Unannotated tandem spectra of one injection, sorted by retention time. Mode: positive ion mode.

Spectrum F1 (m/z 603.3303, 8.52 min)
```text
1) 81.0304 (15)
2) 125.0585 (8)
3) 187.1501 (7)
4) 243.1736 (24)
5) 259.0987 (10)
6) 262.0067 (7)
7) 265.1913 (6)
8) 266.1598 (9)
9) 280.1433 (10)
10) 281.0772 (16)
11) 285.0358 (7)
12) 286.0768 (8)
13) 287.0763 (7)
14) 288.0633 (7)
15) 309.1819 (7)
16) 343.2257 (8)
17) 345.1023 (7)
18) 345.2432 (50)
19) 346.2461 (25)
20) 348.1994 (10)
21) 349.1420 (100)
22) 350.1490 (12)
23) 395.1120 (9)
24) 397.1790 (7)
25) 503.2072 (7)
26) 567.2386 (7)
27) 587.4073 (10)
28) 601.4288 (9)
```

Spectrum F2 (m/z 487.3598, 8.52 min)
```text
1) 83.0870 (4)
2) 148.9934 (7)
3) 187.0401 (8)
4) 189.0577 (12)
5) 197.0504 (5)
6) 199.0355 (5)
7) 203.1010 (4)
8) 203.1362 (4)
9) 214.0602 (3)
10) 229.0558 (4)
11) 229.0878 (4)
12) 259.0978 (30)
13) 260.0990 (6)
14) 260.1264 (4)
15) 263.0672 (7)
16) 295.1556 (6)
17) 321.2696 (10)
18) 327.2258 (5)
19) 337.2714 (9)
20) 366.0760 (4)
21) 370.1110 (4)
22) 376.0290 (4)
23) 454.2899 (4)
24) 469.3247 (4)
25) 485.1889 (4)
26) 485.2622 (36)
27) 485.3263 (35)
28) 487.3603 (100)
```

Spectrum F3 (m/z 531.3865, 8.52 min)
```text
1) 85.0297 (3)
2) 123.0467 (3)
3) 123.0861 (3)
4) 139.0121 (3)
5) 163.1146 (3)
6) 164.9620 (3)
7) 177.0536 (8)
8) 213.0509 (3)
9) 241.0889 (5)
10) 250.1674 (4)
11) 259.0933 (11)
12) 279.0896 (3)
13) 289.1434 (3)
14) 309.1374 (4)
15) 314.1360 (5)
16) 339.1188 (5)
17) 356.0247 (3)
18) 365.1846 (3)
19) 367.7191 (4)
20) 445.3378 (3)
21) 463.1496 (3)
22) 506.6642 (3)
23) 507.6532 (3)
24) 513.3564 (3)
25) 516.8879 (3)
26) 518.2289 (3)
27) 529.3622 (4)
28) 531.3852 (100)
```

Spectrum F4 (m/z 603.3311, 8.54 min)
```text
1) 107.0834 (7)
2) 123.0832 (5)
3) 125.0566 (5)
4) 127.0739 (6)
5) 195.0685 (6)
6) 199.1471 (6)
7) 229.0857 (8)
8) 243.1739 (27)
9) 244.1754 (8)
10) 259.1018 (8)
11) 273.0663 (5)
12) 277.1717 (5)
13) 281.0821 (9)
14) 297.1080 (6)
15) 318.1815 (6)
16) 345.2434 (61)
17) 346.2483 (18)
18) 347.2586 (9)
19) 348.8273 (6)
20) 349.1441 (100)
21) 350.1496 (13)
22) 458.2175 (6)
23) 481.2138 (6)
24) 529.6984 (5)
25) 545.2251 (9)
26) 591.2563 (5)
27) 600.2361 (6)
28) 600.4047 (5)
```

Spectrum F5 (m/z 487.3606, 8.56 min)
```text
1) 148.9978 (7)
2) 175.1292 (4)
3) 184.1169 (4)
4) 187.0101 (4)
5) 187.0408 (9)
6) 188.0496 (4)
7) 213.0527 (7)
8) 217.0910 (4)
9) 223.0392 (4)
10) 229.0548 (4)
11) 229.0904 (12)
12) 230.0921 (5)
13) 259.0980 (51)
14) 260.0970 (8)
15) 301.0407 (4)
16) 306.1027 (4)
17) 321.2782 (9)
18) 349.1044 (6)
19) 350.0621 (3)
20) 354.0312 (4)
21) 359.2794 (4)
22) 378.1086 (4)
23) 423.3927 (4)
24) 439.8621 (4)
25) 484.2165 (4)
26) 485.2704 (34)
27) 485.3244 (41)
28) 487.3632 (100)
```

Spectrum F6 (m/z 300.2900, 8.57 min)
```text
1) 95.0826 (10)
2) 97.1023 (20)
3) 111.0394 (8)
4) 135.0822 (22)
5) 137.1254 (12)
6) 147.0436 (24)
7) 149.1313 (10)
8) 165.1286 (10)
9) 175.0390 (85)
10) 176.0433 (35)
11) 178.0574 (13)
12) 181.1221 (8)
13) 194.1219 (8)
14) 210.0724 (8)
15) 221.0278 (11)
16) 225.2103 (11)
17) 231.1032 (55)
18) 233.2685 (11)
19) 238.2444 (11)
20) 239.2361 (15)
21) 241.1324 (8)
22) 251.0950 (8)
23) 253.2532 (17)
24) 259.0957 (9)
25) 263.2348 (10)
26) 269.0623 (9)
27) 283.2635 (28)
28) 300.2919 (100)
```

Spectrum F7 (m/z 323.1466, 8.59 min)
```text
1) 165.1106 (4)
2) 171.0838 (4)
3) 183.0773 (3)
4) 185.0589 (7)
5) 211.0822 (5)
6) 213.0524 (6)
7) 227.0697 (3)
8) 234.1836 (4)
9) 239.0689 (12)
10) 241.0492 (5)
11) 241.0803 (4)
12) 251.0727 (3)
13) 253.1057 (3)
14) 255.0664 (9)
15) 259.1005 (5)
16) 271.0987 (8)
17) 281.0792 (100)
18) 282.0806 (10)
19) 283.0908 (3)
20) 285.1131 (8)
21) 290.0786 (4)
22) 294.0769 (3)
23) 297.1144 (7)
24) 299.0878 (20)
25) 300.0898 (6)
26) 302.0853 (4)
27) 321.1435 (6)
28) 323.1468 (51)
```

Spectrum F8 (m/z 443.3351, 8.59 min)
```text
1) 95.0862 (5)
2) 109.1062 (5)
3) 111.1143 (4)
4) 121.1037 (4)
5) 123.0804 (4)
6) 123.9198 (4)
7) 132.9918 (4)
8) 155.0144 (5)
9) 183.0441 (6)
10) 203.1779 (6)
11) 231.1733 (4)
12) 237.1112 (6)
13) 255.1544 (5)
14) 271.1808 (5)
15) 272.0741 (5)
16) 290.0578 (5)
17) 323.1918 (5)
18) 335.0475 (4)
19) 335.1202 (4)
20) 346.0759 (4)
21) 402.1333 (4)
22) 420.1713 (4)
23) 422.6707 (4)
24) 424.0925 (4)
25) 425.3374 (4)
26) 440.3501 (4)
27) 441.3370 (5)
28) 443.3356 (100)
```

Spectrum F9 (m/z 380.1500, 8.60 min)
```text
1) 124.0842 (6)
2) 131.0852 (9)
3) 175.0381 (8)
4) 184.0723 (10)
5) 208.0753 (11)
6) 212.0665 (10)
7) 226.0825 (12)
8) 227.0614 (7)
9) 227.1005 (7)
10) 254.0819 (59)
11) 255.0875 (19)
12) 257.0800 (19)
13) 258.0804 (8)
14) 259.0919 (10)
15) 280.0941 (9)
16) 286.1504 (6)
17) 293.0682 (8)
18) 313.1440 (79)
19) 314.1489 (12)
20) 324.0900 (6)
21) 350.0987 (9)
22) 351.1063 (13)
23) 361.8827 (6)
24) 371.1008 (10)
25) 378.0064 (6)
26) 378.2097 (96)
27) 378.2755 (14)
28) 380.1463 (100)
```

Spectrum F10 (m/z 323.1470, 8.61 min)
```text
1) 81.0662 (9)
2) 153.0692 (13)
3) 155.0845 (6)
4) 157.0645 (10)
5) 162.1435 (6)
6) 200.0443 (6)
7) 209.0628 (9)
8) 211.0751 (15)
9) 213.0565 (17)
10) 228.0808 (7)
11) 229.0490 (10)
12) 239.0674 (10)
13) 241.0460 (15)
14) 255.0634 (10)
15) 256.0665 (7)
16) 257.0425 (7)
17) 259.0970 (14)
18) 262.0587 (7)
19) 271.0939 (10)
20) 281.0316 (8)
21) 281.0782 (85)
22) 282.0813 (11)
23) 297.1148 (10)
24) 299.0930 (21)
25) 300.0914 (7)
26) 313.3203 (7)
27) 321.1429 (10)
28) 323.1451 (100)
```

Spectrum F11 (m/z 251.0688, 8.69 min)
```text
1) 116.9893 (12)
2) 127.1138 (6)
3) 165.0499 (10)
4) 190.8848 (3)
5) 191.0191 (6)
6) 192.1417 (6)
7) 196.1205 (9)
8) 201.0057 (7)
9) 203.0413 (14)
10) 204.0341 (7)
11) 217.0436 (10)
12) 228.0749 (9)
13) 233.0831 (8)
14) 235.1128 (5)
15) 245.0278 (7)
16) 251.0661 (100)
```

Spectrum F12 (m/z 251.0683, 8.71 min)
```text
1) 82.0715 (8)
2) 96.0877 (8)
3) 123.0409 (9)
4) 165.9783 (5)
5) 179.0416 (10)
6) 186.1504 (7)
7) 193.0584 (12)
8) 193.0826 (11)
9) 194.0932 (9)
10) 195.0491 (11)
11) 196.1137 (8)
12) 199.0168 (5)
13) 203.0278 (10)
14) 215.0479 (10)
15) 227.9540 (15)
16) 231.0313 (7)
17) 234.1339 (10)
18) 251.0708 (100)
```

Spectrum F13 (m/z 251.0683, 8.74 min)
```text
1) 113.0630 (8)
2) 118.0289 (20)
3) 123.0410 (28)
4) 136.1189 (8)
5) 139.0051 (13)
6) 139.9896 (16)
7) 169.0981 (11)
8) 190.1337 (18)
9) 193.0847 (31)
10) 194.0493 (10)
11) 194.0942 (12)
12) 206.0843 (13)
13) 223.0770 (12)
14) 245.1161 (13)
15) 247.0444 (13)
16) 251.0700 (100)
```

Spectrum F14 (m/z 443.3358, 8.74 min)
```text
1) 90.0623 (2)
2) 110.0347 (2)
3) 121.0633 (3)
4) 126.1407 (2)
5) 137.0578 (2)
6) 142.0224 (2)
7) 174.1397 (2)
8) 210.0821 (3)
9) 229.0869 (2)
10) 237.1162 (2)
11) 259.1042 (3)
12) 272.0544 (2)
13) 273.0801 (5)
14) 311.1548 (3)
15) 311.6673 (2)
16) 313.2708 (3)
17) 314.2797 (7)
18) 315.2832 (7)
19) 326.1645 (4)
20) 326.6646 (4)
21) 337.2044 (3)
22) 377.2651 (5)
23) 403.1785 (4)
24) 404.1987 (3)
25) 427.3736 (3)
26) 441.2665 (22)
27) 441.3323 (5)
28) 443.3344 (100)
```

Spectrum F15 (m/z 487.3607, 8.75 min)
```text
1) 138.0908 (3)
2) 158.9982 (3)
3) 167.0237 (4)
4) 171.0941 (4)
5) 187.0407 (3)
6) 200.9840 (3)
7) 201.0539 (5)
8) 229.0516 (3)
9) 229.0867 (13)
10) 230.0915 (6)
11) 231.1024 (6)
12) 234.0923 (3)
13) 243.0865 (3)
14) 259.0964 (46)
15) 260.1059 (5)
16) 261.1101 (4)
17) 288.1778 (3)
18) 288.2195 (4)
19) 333.2646 (3)
20) 337.2071 (10)
21) 374.2534 (9)
22) 393.2333 (5)
23) 401.0680 (5)
24) 455.0037 (3)
25) 479.7478 (4)
26) 485.2603 (9)
27) 485.3277 (17)
28) 487.3623 (100)
```

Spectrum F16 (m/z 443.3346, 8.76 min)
```text
1) 90.9734 (5)
2) 123.0412 (7)
3) 124.0491 (4)
4) 137.0600 (3)
5) 159.0810 (3)
6) 223.0974 (3)
7) 229.0892 (4)
8) 243.2153 (3)
9) 263.1263 (3)
10) 273.0742 (15)
11) 276.0674 (3)
12) 287.2198 (6)
13) 288.2320 (4)
14) 295.1520 (3)
15) 320.1967 (3)
16) 326.1624 (4)
17) 326.6670 (6)
18) 337.2012 (4)
19) 338.2083 (4)
20) 339.2662 (3)
21) 377.2676 (18)
22) 403.1891 (8)
23) 426.1418 (3)
24) 427.3191 (3)
25) 441.1272 (4)
26) 441.2660 (76)
27) 441.3442 (3)
28) 443.3336 (100)
```

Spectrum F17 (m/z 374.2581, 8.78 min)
```text
1) 81.0683 (2)
2) 93.0692 (2)
3) 95.0835 (3)
4) 107.0876 (2)
5) 109.1009 (2)
6) 112.9911 (2)
7) 123.0470 (1)
8) 123.1202 (2)
9) 131.0018 (7)
10) 149.0111 (3)
11) 167.0231 (1)
12) 197.1212 (3)
13) 206.1266 (3)
14) 218.1383 (1)
15) 218.2005 (1)
16) 243.0679 (1)
17) 245.2277 (3)
18) 263.2387 (6)
19) 264.2402 (2)
20) 319.1950 (7)
21) 320.2004 (4)
22) 337.2074 (9)
23) 337.2739 (3)
24) 338.2067 (4)
25) 338.2721 (1)
26) 340.2048 (1)
27) 355.2161 (1)
28) 374.2593 (100)
```

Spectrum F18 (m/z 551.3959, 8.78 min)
```text
1) 93.0699 (3)
2) 97.1008 (4)
3) 130.9998 (12)
4) 149.0095 (4)
5) 197.0888 (4)
6) 197.1156 (7)
7) 206.1244 (11)
8) 213.0604 (4)
9) 229.0884 (4)
10) 319.1962 (21)
11) 320.1971 (5)
12) 321.2000 (3)
13) 337.2047 (25)
14) 337.2703 (3)
15) 338.2119 (5)
16) 374.2581 (100)
17) 374.7016 (3)
18) 374.7601 (47)
19) 375.2615 (5)
20) 393.2368 (3)
21) 394.7710 (4)
22) 549.3589 (3)
```

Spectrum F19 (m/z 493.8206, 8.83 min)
```text
1) 209.1158 (1)
2) 229.0844 (1)
3) 243.1541 (1)
4) 250.1616 (1)
5) 283.1630 (1)
6) 310.1990 (3)
7) 317.2018 (1)
8) 343.2195 (1)
9) 349.2185 (1)
10) 366.7379 (3)
11) 367.2367 (1)
12) 372.2315 (1)
13) 373.7518 (2)
14) 387.7518 (1)
15) 388.2470 (1)
16) 394.7746 (2)
17) 423.2798 (3)
18) 423.7802 (1)
19) 428.2759 (1)
20) 436.7798 (1)
21) 437.2800 (1)
22) 479.8206 (3)
23) 480.3214 (2)
24) 484.8176 (2)
25) 485.3136 (1)
26) 486.8184 (1)
27) 491.2952 (2)
28) 493.8207 (100)
```

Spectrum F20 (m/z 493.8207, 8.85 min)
```text
1) 140.0654 (1)
2) 199.1531 (1)
3) 229.0859 (2)
4) 231.0684 (5)
5) 234.1325 (2)
6) 237.1167 (1)
7) 251.0680 (1)
8) 263.1264 (2)
9) 266.0782 (1)
10) 267.0997 (2)
11) 268.1089 (1)
12) 270.1649 (1)
13) 303.6947 (2)
14) 365.1610 (2)
15) 366.7390 (6)
16) 373.7359 (2)
17) 389.2548 (2)
18) 394.7694 (2)
19) 419.1772 (3)
20) 428.7689 (2)
21) 437.1929 (2)
22) 479.8324 (2)
23) 480.3353 (3)
24) 484.8213 (2)
25) 491.2964 (13)
26) 492.2595 (1)
27) 492.3034 (9)
28) 493.8207 (100)
```

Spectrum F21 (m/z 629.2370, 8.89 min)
```text
1) 117.0915 (7)
2) 165.0550 (8)
3) 177.1462 (12)
4) 207.0698 (8)
5) 229.0880 (14)
6) 259.0936 (15)
7) 265.1003 (6)
8) 269.2152 (7)
9) 271.0902 (7)
10) 319.0854 (6)
11) 319.2125 (7)
12) 321.1400 (7)
13) 349.1319 (10)
14) 375.0269 (8)
15) 378.0434 (8)
16) 403.1923 (11)
17) 405.2216 (7)
18) 483.2968 (8)
19) 488.1751 (7)
20) 522.2330 (7)
21) 524.2152 (8)
22) 553.1510 (10)
23) 553.2231 (100)
24) 554.2234 (50)
25) 627.2356 (13)
26) 627.3490 (8)
27) 627.4594 (9)
28) 629.2303 (63)
```

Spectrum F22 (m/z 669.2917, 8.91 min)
```text
1) 81.0317 (17)
2) 183.0386 (22)
3) 222.0160 (15)
4) 230.0882 (18)
5) 243.1832 (15)
6) 245.1455 (14)
7) 313.2760 (47)
8) 345.2403 (21)
9) 346.2397 (19)
10) 349.1597 (19)
11) 354.1366 (17)
12) 412.1064 (21)
13) 421.2785 (40)
14) 449.1820 (16)
15) 493.1133 (14)
16) 500.2326 (15)
17) 517.2231 (15)
18) 524.1342 (25)
19) 552.1299 (25)
20) 573.2043 (19)
21) 605.2351 (28)
22) 623.2472 (100)
23) 624.2526 (62)
24) 625.2679 (16)
25) 633.8776 (20)
26) 644.1862 (29)
27) 645.1810 (15)
28) 665.4492 (16)
```

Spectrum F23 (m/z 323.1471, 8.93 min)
```text
1) 95.0843 (8)
2) 132.0625 (6)
3) 145.1001 (5)
4) 173.0917 (5)
5) 182.1654 (5)
6) 203.0312 (9)
7) 211.0810 (9)
8) 213.0534 (7)
9) 220.0867 (6)
10) 229.1346 (5)
11) 235.0733 (6)
12) 239.0681 (15)
13) 241.0471 (9)
14) 255.0639 (6)
15) 259.1046 (6)
16) 266.0524 (6)
17) 271.0968 (14)
18) 272.1357 (6)
19) 280.1387 (6)
20) 281.0801 (100)
21) 281.2251 (7)
22) 282.0871 (27)
23) 297.1150 (17)
24) 299.0939 (15)
25) 300.0947 (11)
26) 302.1617 (7)
27) 321.2041 (7)
28) 323.1451 (45)
```

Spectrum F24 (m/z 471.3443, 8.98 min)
```text
1) 76.0772 (2)
2) 109.1068 (2)
3) 123.0413 (2)
4) 130.0678 (2)
5) 133.0838 (2)
6) 140.0304 (2)
7) 157.0632 (2)
8) 159.0648 (2)
9) 165.0932 (2)
10) 185.1266 (2)
11) 189.0589 (2)
12) 204.9885 (2)
13) 229.0866 (6)
14) 243.0950 (2)
15) 249.1408 (2)
16) 267.1225 (2)
17) 297.1302 (2)
18) 310.1099 (2)
19) 319.1934 (3)
20) 321.2758 (4)
21) 323.0663 (2)
22) 431.2722 (2)
23) 436.1013 (2)
24) 462.2319 (2)
25) 464.1346 (2)
26) 469.3106 (4)
27) 469.3648 (3)
28) 471.3453 (100)
```

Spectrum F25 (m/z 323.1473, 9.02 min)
```text
1) 79.0613 (7)
2) 108.0799 (9)
3) 109.0644 (8)
4) 115.9620 (7)
5) 124.1222 (8)
6) 147.0414 (8)
7) 169.0644 (13)
8) 183.0782 (18)
9) 203.0347 (12)
10) 211.0787 (14)
11) 213.0560 (21)
12) 227.0701 (10)
13) 229.0496 (10)
14) 239.0698 (27)
15) 249.1606 (9)
16) 251.0665 (12)
17) 255.0667 (13)
18) 259.0962 (17)
19) 271.0959 (46)
20) 281.0800 (100)
21) 282.0849 (20)
22) 283.0810 (10)
23) 290.0766 (10)
24) 294.0757 (14)
25) 297.1160 (17)
26) 299.0915 (27)
27) 321.2859 (8)
28) 323.1475 (82)
```

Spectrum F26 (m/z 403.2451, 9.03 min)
```text
1) 95.0839 (3)
2) 99.0790 (3)
3) 101.0591 (3)
4) 107.0786 (3)
5) 135.1252 (5)
6) 141.0265 (2)
7) 165.1234 (4)
8) 172.0802 (3)
9) 181.0434 (3)
10) 231.1068 (3)
11) 251.0507 (3)
12) 252.1199 (3)
13) 259.0976 (3)
14) 285.0552 (3)
15) 290.1598 (4)
16) 300.9899 (3)
17) 306.1313 (3)
18) 311.1269 (3)
19) 327.1547 (4)
20) 334.1186 (5)
21) 335.1261 (6)
22) 336.1334 (5)
23) 337.2134 (3)
24) 361.2394 (3)
25) 365.1857 (3)
26) 373.3727 (3)
27) 394.1488 (3)
28) 403.2473 (100)
```

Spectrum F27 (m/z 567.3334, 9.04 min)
```text
1) 91.0567 (15)
2) 113.1344 (11)
3) 134.9948 (11)
4) 164.9580 (16)
5) 165.0972 (11)
6) 193.1208 (15)
7) 214.0642 (11)
8) 253.1932 (12)
9) 278.1372 (12)
10) 279.2107 (13)
11) 282.9013 (12)
12) 313.3184 (15)
13) 352.2620 (12)
14) 375.0445 (15)
15) 396.1923 (11)
16) 401.1090 (22)
17) 414.1373 (14)
18) 419.2142 (14)
19) 469.2039 (11)
20) 509.2215 (11)
21) 509.2609 (20)
22) 523.3448 (11)
23) 530.7884 (13)
24) 560.2716 (16)
25) 564.3477 (49)
26) 564.8544 (15)
27) 565.3485 (36)
28) 567.3356 (100)
```

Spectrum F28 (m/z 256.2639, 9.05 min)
```text
1) 102.0919 (2)
2) 128.0620 (3)
3) 131.0479 (2)
4) 142.0777 (2)
5) 161.0583 (4)
6) 171.0807 (2)
7) 174.0284 (2)
8) 189.0551 (8)
9) 201.0547 (8)
10) 202.0292 (3)
11) 202.0614 (2)
12) 203.0698 (3)
13) 205.0493 (10)
14) 213.0557 (7)
15) 213.0913 (2)
16) 215.0702 (3)
17) 217.0495 (9)
18) 217.0858 (2)
19) 226.0599 (2)
20) 227.0706 (17)
21) 228.0412 (2)
22) 229.0503 (50)
23) 229.0861 (3)
24) 231.0657 (2)
25) 243.0660 (6)
26) 244.0723 (10)
27) 256.2639 (100)
```

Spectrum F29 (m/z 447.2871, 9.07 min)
```text
1) 83.0876 (15)
2) 149.1314 (13)
3) 151.0769 (15)
4) 155.0131 (44)
5) 157.0334 (14)
6) 171.9052 (14)
7) 175.1499 (14)
8) 179.1472 (14)
9) 183.0401 (100)
10) 189.1692 (15)
11) 216.1986 (13)
12) 243.1722 (14)
13) 263.0674 (16)
14) 270.2384 (16)
15) 295.2022 (14)
16) 311.1979 (13)
17) 321.1000 (17)
18) 329.1157 (14)
19) 385.3503 (14)
20) 391.2991 (14)
21) 405.7348 (19)
22) 409.3040 (25)
23) 410.3155 (17)
24) 416.2899 (13)
25) 426.1477 (16)
26) 427.1380 (13)
27) 427.3297 (19)
28) 445.3256 (33)
```

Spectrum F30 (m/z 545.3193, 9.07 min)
```text
1) 91.0530 (33)
2) 118.9211 (13)
3) 149.0763 (16)
4) 151.0712 (8)
5) 197.0804 (9)
6) 229.0800 (14)
7) 245.1306 (8)
8) 267.0260 (7)
9) 282.1023 (7)
10) 323.1070 (8)
11) 323.6655 (8)
12) 371.1064 (9)
13) 381.2143 (8)
14) 399.1629 (7)
15) 411.3096 (12)
16) 412.3098 (24)
17) 429.2057 (9)
18) 431.9388 (9)
19) 433.2131 (11)
20) 434.2163 (9)
21) 475.2268 (9)
22) 501.3596 (9)
23) 503.2468 (24)
24) 504.2566 (9)
25) 521.2593 (9)
26) 524.3551 (21)
27) 542.8300 (16)
28) 545.3185 (100)
```

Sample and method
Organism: Citrus sinensis
Mass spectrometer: maXis 4G
Preparation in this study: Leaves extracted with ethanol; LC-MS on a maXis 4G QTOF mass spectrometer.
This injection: material: leaf; extract: ethanol; method: maXis 4G LC-MS
Project: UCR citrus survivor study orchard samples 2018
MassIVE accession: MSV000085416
